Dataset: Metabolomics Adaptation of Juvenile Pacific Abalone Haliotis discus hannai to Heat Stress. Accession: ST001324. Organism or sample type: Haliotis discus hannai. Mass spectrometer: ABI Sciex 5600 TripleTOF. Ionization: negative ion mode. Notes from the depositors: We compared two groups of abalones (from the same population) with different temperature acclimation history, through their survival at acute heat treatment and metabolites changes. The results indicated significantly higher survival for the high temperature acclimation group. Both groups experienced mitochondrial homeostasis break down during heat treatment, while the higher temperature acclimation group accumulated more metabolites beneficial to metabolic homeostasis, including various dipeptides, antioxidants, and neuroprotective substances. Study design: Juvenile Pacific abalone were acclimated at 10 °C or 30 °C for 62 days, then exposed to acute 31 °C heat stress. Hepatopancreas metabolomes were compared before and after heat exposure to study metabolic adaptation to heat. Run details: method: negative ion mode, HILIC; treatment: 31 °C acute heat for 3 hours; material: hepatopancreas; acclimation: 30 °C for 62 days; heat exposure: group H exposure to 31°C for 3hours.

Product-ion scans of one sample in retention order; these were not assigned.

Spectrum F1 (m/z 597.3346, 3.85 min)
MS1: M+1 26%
(122.9792, 185)
(152.9970, 1000)
(241.0105, 967)
(281.2504, 907)
(315.0455, 780)
(417.2409, 833)
(595.4506, 278)

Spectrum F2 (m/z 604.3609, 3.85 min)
(61.9887, 94)
(152.0407, 47)
(281.2551, 47)
(417.2495, 47)
(541.3373, 70)
(597.3038, 1000)

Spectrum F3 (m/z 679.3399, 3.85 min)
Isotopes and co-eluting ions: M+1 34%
(59.0158, 69)
(235.0397, 81)
(371.1157, 81)
(461.0627, 81)
(567.2247, 81)
(597.2969, 1000)
(603.2534, 162)
(619.2701, 162)
(647.2375, 162)
(661.2487, 81)

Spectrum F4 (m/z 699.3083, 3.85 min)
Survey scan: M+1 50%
(106.9798, 171)
(116.9704, 171)
(129.0172, 171)
(130.0873, 171)
(223.0056, 171)
(249.0571, 171)
(555.0510, 200)
(597.3175, 200)
(617.2749, 1000)
(639.2325, 200)

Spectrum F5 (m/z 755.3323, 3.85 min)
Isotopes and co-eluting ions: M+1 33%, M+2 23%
(228.9204, 171)
(275.9610, 171)
(413.0291, 200)
(431.0340, 1000)
(617.2819, 200)
(635.2416, 400)
(695.1052, 200)
(695.2608, 800)
(719.2647, 200)
(755.3216, 400)

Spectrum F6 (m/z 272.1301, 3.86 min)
(45.0013, 428)
(45.9909, 500)
(59.0136, 428)
(61.9887, 1000)
(63.9637, 428)
(73.0427, 428)
(80.9151, 428)
(97.0278, 428)
(116.0497, 500)
(173.0754, 500)

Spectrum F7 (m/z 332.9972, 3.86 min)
(41.9996, 96)
(61.9887, 1000)
(173.0033, 113)
(174.0084, 113)
(174.9848, 113)
(188.9439, 113)
(217.0068, 113)
(258.9177, 113)
(272.9554, 225)
(306.1348, 113)

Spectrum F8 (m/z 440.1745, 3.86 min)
(61.9887, 1000)
(75.0098, 286)
(122.9683, 333)
(152.9883, 333)
(189.0482, 333)
(200.0373, 333)
(225.1535, 333)
(336.0732, 667)
(344.1539, 333)
(404.2088, 333)

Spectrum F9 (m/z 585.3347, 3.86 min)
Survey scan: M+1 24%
(112.0101, 214)
(119.9437, 214)
(122.9792, 214)
(152.9987, 500)
(189.0385, 250)
(190.0388, 500)
(241.0127, 500)
(269.2417, 750)
(315.0480, 1000)
(405.2492, 500)

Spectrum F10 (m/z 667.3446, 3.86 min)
(75.0111, 286)
(116.0360, 286)
(199.0428, 286)
(213.0052, 286)
(214.9622, 286)
(255.0788, 286)
(265.0888, 286)
(269.2509, 286)
(585.3060, 1000)
(633.2809, 667)

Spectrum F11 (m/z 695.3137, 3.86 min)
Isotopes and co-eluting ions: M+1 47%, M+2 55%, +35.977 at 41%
(122.9792, 500)
(123.9833, 428)
(165.9818, 428)
(183.0107, 428)
(186.0364, 428)
(203.0819, 428)
(605.1498, 500)
(621.3071, 1000)
(667.4861, 500)
(677.2409, 500)

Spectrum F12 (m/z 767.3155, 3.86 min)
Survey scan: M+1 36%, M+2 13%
(79.9610, 429)
(122.9777, 429)
(146.9600, 429)
(153.0022, 1000)
(187.0402, 429)
(303.2403, 500)
(389.0127, 500)
(463.0564, 500)
(481.0484, 500)
(707.1277, 500)

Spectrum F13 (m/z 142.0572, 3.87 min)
(41.9986, 500)
(43.0184, 500)
(57.9731, 500)
(59.0157, 1000)
(60.0174, 1000)
(68.0169, 500)
(70.0332, 428)
(79.9584, 500)
(90.0123, 428)

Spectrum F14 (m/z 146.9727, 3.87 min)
(41.0037, 43)
(43.0230, 43)
(45.9946, 43)
(57.9763, 43)
(59.0135, 43)
(61.9897, 1000)
(87.0414, 50)

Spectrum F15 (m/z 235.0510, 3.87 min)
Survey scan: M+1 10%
(61.9875, 333)
(67.0307, 667)
(79.9559, 667)
(80.9643, 1000)
(106.9840, 333)
(109.0404, 667)
(124.0113, 333)
(127.0532, 667)
(153.0593, 333)
(171.0713, 333)

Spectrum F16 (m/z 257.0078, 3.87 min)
(43.0230, 171)
(59.0124, 1000)
(61.9942, 200)
(81.0364, 400)
(83.0501, 400)
(114.9681, 200)
(130.9991, 400)
(132.9898, 200)
(150.0612, 200)
(174.9883, 400)

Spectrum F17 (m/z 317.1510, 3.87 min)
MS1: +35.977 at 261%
(59.0146, 1000)
(61.9942, 1000)
(81.0351, 500)
(95.9743, 500)
(101.0213, 500)
(109.0301, 500)
(113.0400, 500)
(116.9307, 500)
(126.9028, 500)
(174.9865, 1000)

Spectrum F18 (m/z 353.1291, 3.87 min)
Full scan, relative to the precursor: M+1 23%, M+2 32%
(59.0178, 500)
(61.9886, 250)
(89.0218, 250)
(109.0272, 250)
(122.9759, 250)
(127.0405, 500)
(171.0768, 500)
(185.0560, 750)
(233.1150, 750)
(317.1313, 1000)

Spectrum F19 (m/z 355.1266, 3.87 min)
(59.0146, 667)
(61.9909, 286)
(113.0385, 333)
(127.0453, 333)
(145.0579, 333)
(171.0842, 333)
(174.9957, 333)
(185.0522, 333)
(243.1003, 667)
(317.1313, 1000)

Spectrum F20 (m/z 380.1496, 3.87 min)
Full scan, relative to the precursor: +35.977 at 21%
(45.9917, 155)
(61.9853, 1000)
(78.9600, 78)
(118.0503, 155)
(122.9775, 232)
(127.0390, 155)
(134.0306, 78)
(171.0676, 78)
(223.1102, 155)
(317.1363, 155)

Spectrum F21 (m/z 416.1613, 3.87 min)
(59.0135, 48)
(61.9875, 1000)
(63.0464, 48)
(63.9647, 48)
(96.0129, 48)
(102.0295, 48)
(122.9806, 113)
(167.0079, 57)
(226.0460, 57)
(356.2210, 57)

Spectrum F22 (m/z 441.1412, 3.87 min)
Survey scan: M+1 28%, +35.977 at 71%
(59.0168, 333)
(61.9897, 333)
(79.9584, 333)
(94.9801, 333)
(122.9728, 1000)
(217.0189, 667)
(276.9934, 333)
(314.9628, 333)
(337.0833, 333)
(358.9847, 333)

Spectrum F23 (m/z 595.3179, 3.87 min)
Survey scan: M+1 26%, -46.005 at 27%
(61.9909, 857)
(89.0257, 857)
(113.0684, 857)
(127.0073, 857)
(142.9802, 1000)
(152.9898, 1000)
(279.2315, 1000)
(415.2162, 1000)
(435.2391, 1000)
(533.2516, 1000)

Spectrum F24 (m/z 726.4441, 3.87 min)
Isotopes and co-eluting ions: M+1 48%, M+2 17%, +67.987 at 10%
(61.9886, 286)
(147.0109, 286)
(246.0937, 286)
(300.9878, 286)
(315.0500, 286)
(316.0661, 286)
(595.2851, 1000)
(602.8867, 333)
(682.3768, 667)
(724.1375, 333)

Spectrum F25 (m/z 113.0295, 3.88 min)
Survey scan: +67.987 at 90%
(41.0109, 500)
(42.0005, 428)
(57.9763, 428)
(58.9811, 428)
(59.9695, 500)
(65.9970, 428)
(67.0181, 428)
(69.0009, 1000)
(95.9523, 1000)

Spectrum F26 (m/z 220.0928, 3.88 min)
(59.0146, 1000)
(61.9909, 667)
(65.0154, 286)
(71.0163, 333)
(80.0501, 286)
(100.0378, 286)
(106.0616, 286)
(112.0307, 286)
(117.9969, 286)
(119.0280, 286)

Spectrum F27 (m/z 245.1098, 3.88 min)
(46.9988, 428)
(59.0157, 1000)
(61.9909, 428)
(97.0345, 428)
(101.0241, 428)
(103.9405, 428)
(109.0037, 428)
(142.9617, 1000)
(148.9666, 500)
(202.0275, 500)

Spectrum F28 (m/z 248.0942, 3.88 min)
(71.0139, 500)
(86.0178, 428)
(89.0284, 500)
(90.0230, 500)
(100.0378, 428)
(101.9897, 428)
(106.9273, 428)
(114.0253, 1000)
(159.9772, 500)
(176.0551, 500)

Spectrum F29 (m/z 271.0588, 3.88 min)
(44.9984, 1000)
(60.0163, 286)
(61.9931, 667)
(65.0029, 286)
(71.0151, 333)
(83.0475, 286)
(85.0327, 286)
(97.0442, 333)
(98.9850, 286)
(111.0156, 333)

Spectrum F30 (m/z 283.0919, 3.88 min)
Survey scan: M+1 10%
(61.9886, 1000)

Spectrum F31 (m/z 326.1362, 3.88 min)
(61.9909, 1000)
(72.0062, 57)
(73.0306, 57)
(79.9609, 66)
(80.9732, 57)
(95.0473, 57)
(96.9640, 57)
(122.9759, 66)
(283.2662, 66)
(308.2205, 66)

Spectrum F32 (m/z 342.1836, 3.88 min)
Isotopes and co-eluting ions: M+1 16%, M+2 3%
(61.9875, 333)
(74.0247, 1000)
(114.0268, 333)
(118.0518, 333)
(127.0500, 1000)
(141.0693, 1000)
(179.1264, 333)
(223.1102, 667)
(254.1501, 1000)
(298.1517, 667)

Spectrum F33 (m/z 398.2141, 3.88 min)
(61.9875, 1000)
(83.0142, 286)
(89.0257, 286)
(97.9948, 286)
(112.0426, 286)
(122.9728, 333)
(133.0076, 286)
(134.0502, 286)
(201.1456, 1000)
(318.1005, 333)

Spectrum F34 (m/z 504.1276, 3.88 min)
(46.9940, 429)
(59.0157, 429)
(61.9909, 500)
(96.9640, 500)
(122.9650, 500)
(199.0742, 500)
(264.0986, 500)
(340.0544, 500)
(441.3143, 500)
(468.3051, 1000)

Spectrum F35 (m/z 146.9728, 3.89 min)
(45.0003, 42)
(45.9965, 42)
(46.9979, 42)
(59.0178, 42)
(61.9897, 1000)

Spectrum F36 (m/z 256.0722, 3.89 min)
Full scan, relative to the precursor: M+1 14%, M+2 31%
(59.0135, 667)
(61.9875, 333)
(71.0127, 286)
(89.0244, 286)
(100.0420, 1000)
(101.0283, 286)
(142.0491, 333)
(148.0161, 333)
(201.8218, 333)
(228.9433, 667)

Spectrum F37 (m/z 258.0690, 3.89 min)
(45.9946, 428)
(59.0135, 1000)
(61.9875, 500)
(100.0420, 1000)
(131.9497, 500)
(137.0129, 500)
(162.0581, 500)
(203.8251, 500)
(219.8476, 500)
(221.8316, 500)

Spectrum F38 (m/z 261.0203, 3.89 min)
(59.0135, 500)
(72.9933, 500)
(79.9508, 500)
(93.0371, 500)
(96.9625, 500)
(119.0494, 1000)
(127.0104, 500)
(163.0453, 500)
(181.0499, 1000)
(214.9906, 1000)

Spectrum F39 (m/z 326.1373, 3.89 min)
(59.0167, 103)
(61.9886, 1000)
(73.0281, 88)
(84.9951, 88)
(103.0013, 88)
(110.0331, 88)
(115.0494, 88)
(118.9145, 88)
(119.9496, 88)
(125.0117, 88)

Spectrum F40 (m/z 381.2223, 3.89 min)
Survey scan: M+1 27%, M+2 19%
(59.0124, 400)
(61.9875, 400)
(78.9625, 400)
(122.9728, 200)
(152.9932, 1000)
(167.0115, 200)
(170.9996, 200)
(173.0122, 400)
(184.0555, 200)
(217.0002, 800)

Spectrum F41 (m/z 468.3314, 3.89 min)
(61.9886, 286)
(82.0223, 286)
(83.0526, 286)
(96.0404, 286)
(96.9722, 286)
(100.0378, 667)
(124.0457, 286)
(141.0709, 286)
(183.0788, 1000)
(408.1902, 333)

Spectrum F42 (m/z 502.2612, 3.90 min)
(61.9875, 1000)
(94.0279, 260)
(122.9790, 130)
(126.9027, 111)
(164.0679, 130)
(242.1174, 130)
(259.1456, 260)
(303.1394, 260)
(407.1999, 130)
(466.2574, 130)

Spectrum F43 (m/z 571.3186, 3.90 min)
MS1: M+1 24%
(61.9853, 105)
(122.9774, 122)
(152.9984, 368)
(170.9996, 105)
(241.0144, 368)
(255.2287, 1000)
(315.0474, 490)
(391.2242, 245)
(409.2357, 122)
(569.5252, 245)

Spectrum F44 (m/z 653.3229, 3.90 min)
(80.8695, 75)
(81.0376, 75)
(255.2265, 88)
(355.0150, 88)
(391.2214, 88)
(568.1979, 88)
(571.2839, 1000)
(579.3060, 88)
(591.2288, 88)
(593.2499, 88)

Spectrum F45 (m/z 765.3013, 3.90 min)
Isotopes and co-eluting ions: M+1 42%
(94.9801, 857)
(152.9897, 1000)
(167.0115, 857)
(173.9154, 857)
(288.0997, 857)
(301.1071, 857)
(301.2120, 857)
(312.8339, 1000)
(313.1720, 857)
(355.0203, 857)

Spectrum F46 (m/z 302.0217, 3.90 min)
(59.0113, 356)
(61.9930, 356)
(78.9238, 178)
(80.9162, 1000)
(96.9584, 712)
(109.0374, 356)
(110.0317, 178)
(122.9759, 178)
(140.9992, 178)
(152.0404, 178)

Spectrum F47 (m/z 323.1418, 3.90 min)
(59.0135, 667)
(61.9875, 667)
(78.9188, 286)
(80.9200, 286)
(82.9642, 286)
(94.9774, 286)
(98.9906, 286)
(100.9521, 286)
(122.9759, 333)
(158.9620, 1000)

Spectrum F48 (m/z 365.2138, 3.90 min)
(59.0156, 333)
(61.9897, 1000)
(75.0121, 286)
(79.9546, 333)
(122.9743, 667)
(126.0146, 333)
(157.0313, 333)
(188.9860, 333)
(201.0260, 667)
(301.9807, 333)

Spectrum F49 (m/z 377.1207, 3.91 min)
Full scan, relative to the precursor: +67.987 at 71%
(57.9763, 428)
(59.0146, 1000)
(61.9875, 1000)
(86.0282, 428)
(103.0426, 428)
(111.0052, 428)
(115.0238, 428)
(173.0103, 500)
(217.0043, 1000)
(341.2110, 1000)

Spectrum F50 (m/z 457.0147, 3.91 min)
(61.9897, 1000)
(217.0022, 45)

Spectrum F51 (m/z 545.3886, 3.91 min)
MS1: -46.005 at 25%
(61.9853, 1000)
(122.9790, 333)
(128.0356, 333)
(153.0054, 333)
(171.0712, 333)
(252.0640, 333)
(329.2853, 333)
(458.2177, 333)
(479.1815, 333)
(501.2464, 333)

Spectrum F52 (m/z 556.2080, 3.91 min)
(59.0135, 90)
(61.9897, 106)
(79.9571, 90)
(87.0125, 90)
(94.9801, 90)
(103.0084, 90)
(122.9728, 1000)
(126.0714, 90)
(170.9996, 211)
(512.1979, 106)

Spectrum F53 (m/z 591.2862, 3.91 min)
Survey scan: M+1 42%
(122.9759, 1000)
(138.9724, 1000)
(152.9949, 500)
(182.0440, 500)
(221.0202, 500)
(240.9991, 500)
(275.2093, 500)
(315.0399, 500)
(470.9269, 500)
(519.2604, 500)

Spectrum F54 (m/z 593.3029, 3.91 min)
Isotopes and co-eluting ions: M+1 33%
(59.0167, 500)
(122.9728, 1000)
(126.9043, 1000)
(140.9892, 1000)
(152.9932, 500)
(167.0115, 500)
(261.0493, 1000)
(428.9671, 1000)
(557.1741, 1000)
(591.2492, 1000)

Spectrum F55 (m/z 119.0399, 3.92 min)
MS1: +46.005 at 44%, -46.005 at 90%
(59.0157, 1000)

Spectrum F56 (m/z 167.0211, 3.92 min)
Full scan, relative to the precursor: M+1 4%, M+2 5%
(79.9572, 1000)
(124.0067, 714)

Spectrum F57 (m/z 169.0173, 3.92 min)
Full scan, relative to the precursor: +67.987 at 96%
(41.0046, 171)
(42.0005, 200)
(66.9709, 171)
(68.0123, 171)
(68.9951, 171)
(79.9572, 600)
(81.9485, 1000)
(96.9584, 200)
(124.0020, 400)
(126.0084, 400)

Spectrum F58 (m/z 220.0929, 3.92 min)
(41.9977, 250)
(44.0150, 214)
(44.9984, 250)
(58.0277, 250)
(59.0146, 1000)
(60.0153, 214)
(61.9942, 250)
(80.9631, 500)
(159.9736, 250)
(205.1214, 500)

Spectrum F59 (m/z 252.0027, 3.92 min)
(59.0168, 171)
(61.9887, 400)
(71.0080, 171)
(74.0465, 171)
(80.9188, 171)
(86.0218, 171)
(111.9847, 171)
(121.9930, 171)
(124.0067, 1000)
(167.0189, 400)

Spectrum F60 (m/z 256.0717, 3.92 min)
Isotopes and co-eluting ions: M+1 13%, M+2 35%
(41.0055, 214)
(43.0009, 250)
(58.0299, 214)
(59.0125, 750)
(61.9942, 250)
(66.0072, 214)
(70.9796, 214)
(98.0241, 250)
(100.0393, 1000)
(201.8279, 250)
